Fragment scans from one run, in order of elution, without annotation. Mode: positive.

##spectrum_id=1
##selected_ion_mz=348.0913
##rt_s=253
m/z (Th)  Relative intensity
93.073  63
99.047  44
104.105  46
110.070  53
120.052  47
121.066  84
151.124  51
163.112  71
165.089  53
184.107  45
195.105  51
238.122  54
240.123  44
241.099  94
255.112  97
256.109  71
266.122  84
274.061  100
280.134  56
284.112  49
288.140  52
303.108  52
315.130  80
316.135  66
327.161  54
329.132  67
346.079  94
348.092  59
//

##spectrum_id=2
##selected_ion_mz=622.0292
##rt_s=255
m/z (Th)  Relative intensity
104.103  3
167.969  3
182.970  4
184.074  3
214.120  4
229.925  2
246.921  2
265.946  5
269.936  2
271.930  4
288.933  4
295.094  2
309.951  5
331.951  3
332.947  2
340.949  3
349.960  2
393.964  4
413.981  3
414.298  3
434.777  3
460.313  2
476.001  3
478.997  3
481.017  3
540.011  11
588.973  3
622.031  100
//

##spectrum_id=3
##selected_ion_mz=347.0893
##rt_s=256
m/z (Th)  Relative intensity
109.098  9
132.966  4
133.065  5
137.057  4
161.097  6
184.072  5
185.052  5
187.110  4
189.073  8
203.059  9
221.098  5
235.995  5
245.157  7
254.855  8
262.939  5
266.126  9
268.131  6
283.115  9
285.144  6
288.021  2
298.816  4
309.103  4
313.180  5
320.020  7
331.232  5
345.192  12
347.091  100
//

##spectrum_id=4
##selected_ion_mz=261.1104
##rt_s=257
m/z (Th)  Relative intensity
80.952  8
93.068  8
127.110  7
131.005  6
132.937  5
150.066  11
163.006  10
173.983  7
182.978  9
209.049  10
215.936  6
232.108  8
233.978  7
258.093  7
261.109  100
//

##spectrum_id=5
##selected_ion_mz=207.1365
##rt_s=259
m/z (Th)  Relative intensity
131.003  4
135.046  9
165.014  11
165.088  9
182.073  15
193.977  11
195.075  4
207.135  100
//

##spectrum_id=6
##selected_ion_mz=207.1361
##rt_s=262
m/z (Th)  Relative intensity
80.950  9
84.961  11
106.995  8
121.058  17
121.101  11
122.069  12
125.987  21
166.980  14
194.990  10
207.135  100
//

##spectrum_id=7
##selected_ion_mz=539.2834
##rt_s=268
m/z (Th)  Relative intensity
169.036  8
181.129  8
195.097  8
200.980  9
243.123  9
250.019  7
253.054  12
285.965  7
301.077  7
321.112  7
325.960  10
334.044  9
361.238  8
363.250  100
364.256  13
377.004  8
404.484  9
436.142  10
498.498  7
507.511  18
507.989  9
510.219  9
513.966  8
516.511  9
530.328  9
537.236  9
537.291  9
539.288  88
//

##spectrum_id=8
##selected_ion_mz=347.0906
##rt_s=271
m/z (Th)  Relative intensity
108.053  6
113.058  5
119.087  6
135.045  6
185.047  7
186.941  5
195.105  7
202.115  7
204.083  7
205.066  5
205.122  5
206.117  5
233.044  5
233.122  5
242.064  5
262.028  5
267.067  7
285.069  6
285.283  5
286.286  7
287.022  6
287.181  5
301.059  6
303.084  7
307.056  7
316.056  6
323.037  7
347.088  100
//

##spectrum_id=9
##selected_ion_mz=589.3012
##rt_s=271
m/z (Th)  Relative intensity
86.094  8
104.108  28
120.091  8
139.089  8
184.075  100
185.074  10
224.129  10
287.114  9
292.961  8
299.145  19
304.143  9
334.188  12
345.027  8
346.189  18
347.094  22
348.212  16
349.106  15
350.112  26
393.193  9
443.448  8
464.217  35
465.225  13
466.231  61
467.230  21
510.693  10
512.969  9
574.318  8
589.298  50
//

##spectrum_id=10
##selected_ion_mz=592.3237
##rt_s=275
m/z (Th)  Relative intensity
104.106  42
109.064  15
113.058  11
131.008  14
161.130  13
184.075  100
202.167  12
205.093  12
218.043  15
260.017  15
285.841  14
300.145  15
304.903  16
347.195  11
411.128  13
414.126  12
466.236  23
467.229  15
477.035  13
497.140  12
543.864  13
549.958  13
552.740  14
571.911  12
589.317  13
590.026  16
590.315  23
592.322  53
//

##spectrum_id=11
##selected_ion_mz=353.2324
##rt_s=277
m/z (Th)  Relative intensity
79.057  16
81.070  39
83.050  17
91.056  14
95.092  18
107.085  34
115.867  19
119.079  14
131.085  20
133.063  34
133.103  22
146.104  19
147.119  14
151.153  17
155.073  23
159.119  25
161.095  15
171.064  17
173.081  27
178.128  14
191.143  14
197.088  16
209.046  23
237.163  17
271.206  16
314.687  17
325.006  15
353.229  100
//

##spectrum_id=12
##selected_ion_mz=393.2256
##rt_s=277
m/z (Th)  Relative intensity
107.044  7
117.054  6
131.050  9
133.059  7
136.993  6
139.045  10
145.105  6
155.108  6
167.037  6
178.061  8
188.102  7
192.977  7
201.083  8
206.170  9
207.133  5
231.135  5
250.112  8
253.066  6
276.991  6
279.167  9
292.742  7
297.175  6
307.032  7
343.133  5
343.169  8
391.149  7
391.203  14
393.226  100
//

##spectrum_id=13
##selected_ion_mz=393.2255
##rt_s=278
m/z (Th)  Relative intensity
128.062  12
135.082  23
136.050  17
136.916  11
141.069  12
147.074  14
149.028  20
151.077  10
161.095  11
169.066  10
181.086  28
185.136  13
196.075  14
206.095  17
210.928  13
216.069  17
256.067  17
259.128  16
297.053  11
307.194  14
335.054  18
343.170  15
361.099  17
361.243  17
376.197  12
377.230  11
391.206  67
393.225  100
//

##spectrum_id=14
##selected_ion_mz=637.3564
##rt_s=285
m/z (Th)  Relative intensity
129.102  15
135.117  14
150.065  15
157.111  16
184.080  16
199.007  19
201.167  19
202.090  18
217.058  14
302.153  18
304.109  17
346.157  16
386.314  16
395.185  16
405.343  20
414.270  17
415.168  17
445.133  15
461.320  100
462.332  47
476.521  20
499.266  15
534.797  20
556.966  16
565.093  17
566.209  18
576.248  17
637.357  61
//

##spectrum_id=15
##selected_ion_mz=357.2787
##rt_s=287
m/z (Th)  Relative intensity
81.069  12
93.069  6
107.056  7
122.061  7
140.088  7
144.089  6
147.119  18
148.124  8
149.137  10
153.075  7
161.132  9
173.133  9
177.140  12
181.123  7
183.088  6
193.092  8
201.165  11
215.176  9
229.206  9
233.073  7
275.207  7
276.112  7
297.060  6
327.669  7
333.157  7
347.777  7
355.263  15
357.284  100
//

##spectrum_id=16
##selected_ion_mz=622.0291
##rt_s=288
m/z (Th)  Relative intensity
104.113  2
162.969  2
184.073  2
227.927  3
243.943  3
245.937  4
246.927  2
247.936  3
248.917  3
250.916  2
253.161  3
269.939  3
282.835  2
289.939  3
290.927  2
331.950  4
351.959  2
377.939  2
393.977  3
416.981  2
436.222  2
455.978  2
457.990  3
477.988  6
540.008  10
558.022  4
614.881  3
622.030  100
//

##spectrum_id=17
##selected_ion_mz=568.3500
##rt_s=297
m/z (Th)  Relative intensity
104.109  21
160.125  9
169.096  9
184.072  33
204.129  12
211.149  22
222.191  9
227.183  13
289.948  9
321.266  15
337.199  13
339.270  9
353.409  9
356.294  100
357.301  13
367.228  9
374.300  25
374.882  9
375.306  11
377.241  9
386.094  11
392.308  23
477.943  10
512.924  12
532.326  17
552.359  12
566.788  11
568.343  9
//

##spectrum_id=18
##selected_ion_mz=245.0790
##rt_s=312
m/z (Th)  Relative intensity
97.991  3
123.111  4
124.121  4
135.081  3
144.991  3
153.892  3
165.123  3
170.087  3
173.974  5
191.142  3
196.176  3
228.125  5
245.082  100
//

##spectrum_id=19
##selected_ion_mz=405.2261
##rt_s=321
m/z (Th)  Relative intensity
95.049  10
109.067  11
113.060  10
151.082  14
163.073  9
186.133  16
189.000  10
238.051  11
240.001  12
243.207  10
250.094  15
251.059  12
289.967  14
290.031  11
293.288  12
309.080  11
320.072  11
320.805  15
329.177  10
331.181  11
344.990  11
345.191  13
346.257  10
349.168  11
385.172  11
403.215  12
403.297  11
405.227  100
//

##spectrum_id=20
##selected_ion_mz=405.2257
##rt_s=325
m/z (Th)  Relative intensity
84.077  8
121.063  7
124.998  9
137.103  9
165.050  7
166.953  14
215.185  9
221.118  6
243.184  7
245.085  6
247.093  6
271.201  8
273.963  8
300.922  7
301.103  7
305.247  7
315.046  8
327.228  7
337.207  9
347.168  9
358.151  8
360.128  9
365.142  8
365.985  5
389.226  7
403.206  14
403.252  9
405.231  100
//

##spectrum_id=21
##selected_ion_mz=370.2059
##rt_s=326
m/z (Th)  Relative intensity
80.948  9
85.101  10
109.047  11
132.010  14
136.022  10
137.039  11
140.058  10
151.059  11
151.151  14
152.062  12
201.866  9
206.110  9
212.096  10
230.157  10
231.172  9
249.107  12
263.154  15
287.176  9
292.946  11
302.023  11
324.210  17
326.094  15
330.723  13
331.075  9
331.235  19
352.099  18
355.265  10
370.203  100
//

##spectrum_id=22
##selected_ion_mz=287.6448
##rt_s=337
m/z (Th)  Relative intensity
111.081  49
118.921  53
140.986  43
147.116  53
147.957  49
162.948  100
167.032  46
170.804  43
171.117  41
175.148  47
177.041  59
183.066  48
192.102  43
192.962  46
192.995  44
196.928  38
198.965  74
203.057  62
229.176  41
235.935  42
244.021  40
245.073  41
246.077  54
250.125  47
264.097  51
280.139  44
281.325  40
283.120  40
//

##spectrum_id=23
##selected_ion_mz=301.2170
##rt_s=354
m/z (Th)  Relative intensity
83.086  8
93.070  18
104.109  10
117.067  8
119.016  7
129.069  18
131.088  15
143.088  8
145.105  10
147.080  8
147.113  10
157.064  7
157.102  19
171.084  13
173.096  7
174.144  8
181.107  8
185.095  10
189.168  10
195.139  7
199.113  14
217.121  13
223.153  12
240.073  7
241.197  15
265.197  7
283.241  9
301.218  100
//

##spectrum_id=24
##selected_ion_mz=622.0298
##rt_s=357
m/z (Th)  Relative intensity
95.090  3
148.962  4
182.967  4
186.965  4
223.934  3
229.917  5
236.986  3
245.940  3
247.932  5
267.942  3
273.223  3
281.228  3
288.932  3
289.942  5
290.927  4
311.944  4
333.951  4
349.973  3
354.959  3
374.023  3
380.251  3
393.976  6
413.981  3
418.489  3
477.996  7
540.008  16
558.021  3
622.030  100
//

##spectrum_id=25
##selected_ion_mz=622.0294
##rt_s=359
m/z (Th)  Relative intensity
104.107  4
140.999  3
151.940  3
180.982  3
211.039  4
212.916  5
219.121  3
228.921  6
229.114  3
240.096  5
249.933  4
269.933  3
291.002  4
373.165  3
393.983  4
400.860  3
408.128  3
415.947  4
420.215  3
455.997  4
457.985  3
479.001  4
540.010  13
557.989  3
558.009  4
559.016  3
588.331  3
622.028  100
//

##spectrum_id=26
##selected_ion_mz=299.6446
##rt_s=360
m/z (Th)  Relative intensity
94.071  37
104.107  73
112.992  66
119.088  51
131.087  46
150.136  41
156.092  37
161.087  41
162.948  100
170.956  48
171.082  38
181.104  67
183.112  54
184.075  88
187.046  51
192.962  48
198.961  53
199.114  45
199.148  37
216.978  44
221.157  37
227.070  51
239.177  49
240.097  54
270.150  49
278.215  45
290.115  51
294.751  44
//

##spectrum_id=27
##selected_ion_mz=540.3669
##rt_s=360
m/z (Th)  Relative intensity
104.107  17
125.001  18
142.938  11
172.100  9
184.073  100
185.078  25
199.046  13
201.041  10
209.115  9
229.198  12
229.927  13
255.193  11
263.031  10
319.108  13
327.962  12
349.223  9
380.958  10
445.244  10
451.940  12
460.751  12
473.186  10
496.318  10
507.500  22
509.223  11
510.509  13
524.312  11
537.339  15
540.362  64
//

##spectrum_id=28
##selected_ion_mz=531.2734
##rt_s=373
m/z (Th)  Relative intensity
91.055  2
111.049  3
117.074  2
119.086  100
120.088  16
133.065  10
134.070  3
135.081  6
263.128  8
264.135  2
307.115  4
397.206  6
411.170  4
415.217  3
437.191  2
531.278  17
//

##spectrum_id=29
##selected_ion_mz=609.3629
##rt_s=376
m/z (Th)  Relative intensity
121.103  14
147.120  32
158.089  18
179.097  12
184.074  72
195.061  14
229.133  13
241.104  16
246.172  15
255.209  100
256.215  16
282.212  17
321.144  15
335.217  14
341.160  12
359.172  14
361.172  18
397.310  26
398.319  12
437.192  17
449.252  27
467.272  13
550.992  12
557.261  12
592.165  12
592.398  16
594.359  17
609.363  79
//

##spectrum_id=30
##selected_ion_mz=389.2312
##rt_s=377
m/z (Th)  Relative intensity
78.006  9
86.096  7
115.053  10
121.065  10
123.078  16
170.085  8
184.073  8
189.064  9
193.081  7
201.089  7
233.189  9
238.843  11
238.993  11
249.138  9
258.148  8
267.101  10
267.149  8
282.924  13
302.184  8
310.997  12
355.255  8
372.166  9
384.884  8
386.202  10
387.158  17
387.216  58
387.271  19
389.230  100
//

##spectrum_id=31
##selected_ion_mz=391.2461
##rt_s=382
m/z (Th)  Relative intensity
85.030  7
107.089  7
131.073  8
137.095  6
141.079  7
146.096  7
149.097  7
186.033  6
187.112  7
193.086  9
196.063  9
230.951  8
243.136  6
252.133  6
271.992  8
274.971  6
291.133  9
298.809  6
307.197  7
318.190  7
339.177  6
341.665  9
355.107  7
360.094  7
380.247  9
389.229  34
389.697  6
391.241  100
//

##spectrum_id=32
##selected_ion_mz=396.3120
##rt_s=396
m/z (Th)  Relative intensity
83.085  6
84.083  9
85.030  5
124.088  6
129.084  6
147.080  8
155.102  6
162.949  6
167.066  5
179.186  10
180.960  6
220.066  7
228.864  5
244.914  5
251.106  5
255.140  7
256.008  6
267.137  6
267.177  5
315.228  8
324.087  7
327.145  5
337.241  5
348.892  8
351.163  6
378.233  5
393.252  6
396.313  100
//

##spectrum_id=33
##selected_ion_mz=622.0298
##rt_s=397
m/z (Th)  Relative intensity
104.100  3
121.101  3
184.031  3
212.915  3
227.928  3
229.920  4
241.939  4
265.951  3
274.928  3
287.957  3
290.940  4
311.959  4
331.953  4
356.932  3
393.967  6
415.991  5
416.269  3
455.993  3
468.055  3
485.698  3
505.227  3
540.016  5
553.284  3
564.315  12
619.255  3
619.444  3
620.236  4
622.027  100
//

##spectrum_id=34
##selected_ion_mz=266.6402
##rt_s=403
m/z (Th)  Relative intensity
86.098  19
104.108  35
105.109  9
109.104  9
112.991  40
118.920  30
121.020  11
121.100  13
125.000  28
136.930  18
137.131  11
139.035  11
158.042  26
162.945  33
169.926  10
180.959  24
184.074  100
197.061  14
198.971  12
210.969  26
212.110  10
222.168  12
224.187  13
225.042  9
240.103  15
241.122  10
244.077  13
254.995  10
//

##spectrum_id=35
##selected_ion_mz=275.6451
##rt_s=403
m/z (Th)  Relative intensity
83.084  38
86.095  30
91.047  29
104.079  28
119.083  33
123.104  52
137.131  30
140.975  25
163.112  25
163.149  35
167.905  19
174.898  15
180.913  52
184.035  36
191.090  14
211.985  36
212.953  32
214.943  100
237.989  55
240.100  35
240.958  19
246.995  32
256.006  67
256.094  31
263.864  15
267.142  42
269.002  28
274.017  28
//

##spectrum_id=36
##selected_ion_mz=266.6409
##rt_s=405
m/z (Th)  Relative intensity
104.109  58
109.108  22
112.991  100
119.088  24
121.109  27
123.040  17
131.006  23
136.932  39
137.005  25
137.059  22
137.122  15
151.916  17
162.946  16
167.064  23
168.036  23
180.957  41
183.029  22
184.071  96
195.142  19
198.969  27
202.983  16
210.967  22
228.977  29
240.112  24
243.152  17
245.113  16
248.274  19
258.042  18
//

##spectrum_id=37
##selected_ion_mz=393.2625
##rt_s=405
m/z (Th)  Relative intensity
110.071  12
123.027  4
156.074  6
159.131  5
175.118  4
182.108  4
184.073  8
206.120  4
219.170  4
225.058  9
227.044  5
238.095  4
245.127  5
258.114  5
265.122  5
276.149  8
300.198  7
309.217  4
312.032  4
314.245  6
332.137  5
333.126  4
337.276  6
360.001  4
366.147  7
390.139  4
391.249  13
393.264  100
//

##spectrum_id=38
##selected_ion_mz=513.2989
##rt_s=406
m/z (Th)  Relative intensity
86.097  16
104.108  54
105.111  11
125.133  4
140.068  17
146.980  20
158.995  4
184.074  12
302.809  4
311.258  27
333.231  6
333.249  5
334.953  5
398.939  6
405.196  4
407.277  5
415.039  5
426.048  5
454.875  5
457.180  4
457.234  100
458.237  17
459.248  9
466.208  5
476.247  5
476.327  4
484.308  4
513.303  28
//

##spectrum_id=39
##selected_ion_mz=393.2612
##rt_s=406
m/z (Th)  Relative intensity
94.071  2
110.070  6
129.065  3
137.057  3
138.088  4
139.054  2
149.098  4
184.072  5
185.011  3
223.082  4
224.108  3
225.145  3
254.161  2
259.170  3
259.213  2
261.227  3
271.166  3
274.978  4
276.149  4
295.185  3
297.070  2
300.168  3
313.169  3
314.041  3
356.150  3
379.258  3
391.248  16
393.264  100
//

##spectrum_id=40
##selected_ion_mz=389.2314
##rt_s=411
m/z (Th)  Relative intensity
86.096  5
121.069  3
121.102  4
136.121  4
167.025  4
175.096  4
186.963  3
187.076  5
207.145  3
213.915  3
215.109  4
223.091  5
228.952  3
230.144  3
233.114  4
237.014  3
261.148  3
270.148  7
274.865  3
283.079  5
321.059  5
324.069  5
358.211  3
385.923  5
387.179  4
387.216  5
387.256  4
389.233  100
//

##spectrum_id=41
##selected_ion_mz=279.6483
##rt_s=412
m/z (Th)  Relative intensity
81.071  16
86.098  48
97.062  7
104.108  46
112.031  7
112.992  35
118.919  38
125.000  62
130.999  12
136.932  19
139.027  9
154.941  15
162.946  25
166.061  7
167.044  14
178.081  12
180.957  54
181.024  30
184.077  83
198.967  11
222.021  8
227.129  7
228.978  7
240.099  100
241.106  30
243.108  9
270.143  13
271.142  7
//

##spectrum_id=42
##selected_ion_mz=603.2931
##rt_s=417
m/z (Th)  Relative intensity
98.985  33
109.027  23
109.102  25
117.072  28
121.103  21
133.104  33
147.119  24
155.014  39
157.100  19
163.153  18
171.121  21
175.150  23
184.074  100
185.137  35
203.183  35
223.149  17
259.243  20
269.228  64
270.227  19
287.237  63
288.241  41
317.060  27
361.277  68
362.280  25
441.243  23
442.242  21
498.197  24
544.343  26
//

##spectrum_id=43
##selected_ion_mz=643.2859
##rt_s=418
m/z (Th)  Relative intensity
124.050  5
129.054  5
138.057  5
142.073  5
155.012  6
159.117  8
161.145  6
201.171  7
265.008  13
271.862  8
283.019  7
311.239  5
322.684  5
343.231  6
361.273  11
385.280  8
386.285  11
410.268  5
430.175  6
463.236  13
464.220  8
464.241  9
483.372  5
530.763  5
629.839  5
640.779  7
641.384  6
643.287  100
//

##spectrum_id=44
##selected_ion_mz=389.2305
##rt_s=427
m/z (Th)  Relative intensity
104.111  3
115.036  4
119.081  2
175.108  4
177.793  4
179.066  4
183.081  3
184.074  14
187.007  3
189.166  5
191.106  4
223.112  6
237.109  3
237.990  3
261.047  3
287.067  2
299.078  3
322.148  4
327.200  3
331.192  3
332.247  4
345.200  5
371.187  4
373.237  3
375.240  3
387.169  6
387.228  11
389.232  100
//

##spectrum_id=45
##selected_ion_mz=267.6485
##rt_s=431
m/z (Th)  Relative intensity
86.096  30
91.053  12
104.112  15
119.087  12
125.000  15
131.083  9
136.930  20
139.028  15
151.147  8
156.112  7
156.983  16
180.958  20
184.075  100
189.018  11
191.180  12
192.094  11
192.961  13
197.151  16
198.968  18
203.176  9
225.083  17
237.080  11
240.101  84
241.100  12
243.030  15
244.020  8
253.225  10
266.107  9
//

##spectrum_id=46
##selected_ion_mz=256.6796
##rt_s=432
m/z (Th)  Relative intensity
99.978  30
101.019  40
114.020  23
123.111  41
127.033  79
130.160  44
136.934  52
137.102  25
141.073  25
145.100  22
153.014  19
162.114  32
171.024  54
174.810  28
186.107  50
190.969  22
198.135  30
201.991  24
211.069  26
211.976  21
212.021  20
216.092  29
230.101  100
230.145  27
237.153  59
240.025  29
248.175  80
255.154  26
//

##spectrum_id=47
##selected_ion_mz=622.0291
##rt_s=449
m/z (Th)  Relative intensity
122.057  5
123.078  6
140.072  4
164.962  4
167.022  4
184.073  5
195.110  4
206.966  5
247.929  6
269.998  6
272.255  5
289.254  6
289.939  8
327.977  5
339.288  5
363.283  11
364.312  7
372.227  7
413.984  9
415.978  9
446.227  5
475.992  9
477.993  7
501.281  6
527.255  6
540.004  8
558.019  8
622.028  100
//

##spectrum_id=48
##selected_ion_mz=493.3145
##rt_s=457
m/z (Th)  Relative intensity
86.095  3
104.107  32
124.999  10
184.074  100
185.075  4
263.235  2
314.279  2
337.278  4
455.190  2
473.197  4
478.329  5
493.314  99
//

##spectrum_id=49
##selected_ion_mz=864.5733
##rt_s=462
m/z (Th)  Relative intensity
86.098  4
104.107  24
105.110  3
146.983  6
339.287  2
485.264  56
486.268  11
487.267  3
544.338  100
545.343  26
546.346  4
//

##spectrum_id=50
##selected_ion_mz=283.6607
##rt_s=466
m/z (Th)  Relative intensity
86.093  33
93.068  40
97.103  33
104.094  29
107.083  42
129.072  30
131.086  32
138.071  31
153.003  32
153.024  38
157.016  32
157.100  38
158.030  32
167.031  32
171.121  41
178.050  33
181.103  35
184.077  100
196.074  38
196.932  46
197.188  32
225.189  32
228.936  32
238.000  31
255.998  49
260.943  31
267.210  75
274.005  33
//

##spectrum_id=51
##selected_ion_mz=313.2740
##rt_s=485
m/z (Th)  Relative intensity
83.087  7
95.085  8
103.075  6
104.111  6
116.079  8
123.082  7
136.930  8
154.942  9
155.076  9
189.001  7
210.968  8
217.963  13
221.953  7
225.989  7
226.048  7
228.981  8
231.134  9
240.097  15
246.929  7
265.188  7
271.989  8
272.010  9
280.184  6
281.062  7
285.164  7
306.182  9
311.296  6
313.274  100
//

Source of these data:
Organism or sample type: Homo sapiens
Mass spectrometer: maXis 4G
Preparation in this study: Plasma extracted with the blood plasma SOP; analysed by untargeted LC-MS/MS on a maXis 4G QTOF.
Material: blood plasma
Clinical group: healthy
Dataset: Nobel twin study blood plasma
MassIVE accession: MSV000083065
